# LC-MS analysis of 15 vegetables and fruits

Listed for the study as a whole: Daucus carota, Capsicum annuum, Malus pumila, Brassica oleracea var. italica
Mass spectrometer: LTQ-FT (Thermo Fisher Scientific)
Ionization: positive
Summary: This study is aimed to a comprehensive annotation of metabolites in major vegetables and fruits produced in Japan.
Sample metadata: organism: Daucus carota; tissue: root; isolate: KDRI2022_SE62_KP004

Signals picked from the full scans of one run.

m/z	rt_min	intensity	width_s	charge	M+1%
494.286	95.20	3.9e3	20	-	-
492.285	95.20	3.3e3	33	-	-
291.123	95.24	3.4e4	23	1	18
353.268	95.24	7.2e3	20	-	-
1073.311	95.24	6.7e3	19	-	-
484.399	95.24	3.2e3	15	-	-
505.316	95.28	2.2e4	23	-	-
391.286	95.28	4.2e3	20	-	-
259.169	95.33	7.1e3	16	-	-
283.263	95.39	1.1e4	93	-	-
450.269	95.39	3.4e3	24	-	-
645.589	95.46	6.5e3	50	-	-
681.483	95.53	1.9e4	134	-	-
921.256	95.53	7.9e3	154	-	-
581.150	95.62	8.5e3	137	-	-
510.289	95.62	4.0e3	68	-	-
839.635	95.70	7.4e4	23	1	71
545.363	95.70	4.2e4	18	1	37
751.507	95.70	3.8e4	15	-	-
750.204	95.70	3.6e4	37	-	-
569.388	95.70	3.1e4	18	-	-
612.643	95.70	2.8e4	61	-	-
326.211	95.70	2.8e4	32	-	-
284.200	95.70	2.7e4	27	-	-
797.626	95.70	2.6e4	18	1	80
940.682	95.70	2.3e4	20	-	-
610.562	95.70	2.1e4	41	-	-
751.769	95.70	2.0e4	31	-	-
615.793	95.70	1.9e4	41	-	-
555.458	95.70	1.8e4	27	-	-
225.163	95.70	1.3e4	18	-	-
959.661	95.70	1.3e4	38	-	-
846.069	95.70	1.3e4	69	-	-
266.190	95.70	1.2e4	27	-	-
303.196	95.70	9.7e3	23	-	-
747.526	95.70	9.7e3	39	-	-
839.166	95.70	9.6e3	36	-	-
840.149	95.70	8.4e3	23	-	-
346.284	95.70	6.2e3	127	-	-
663.453	95.78	4.6e4	385	-	-
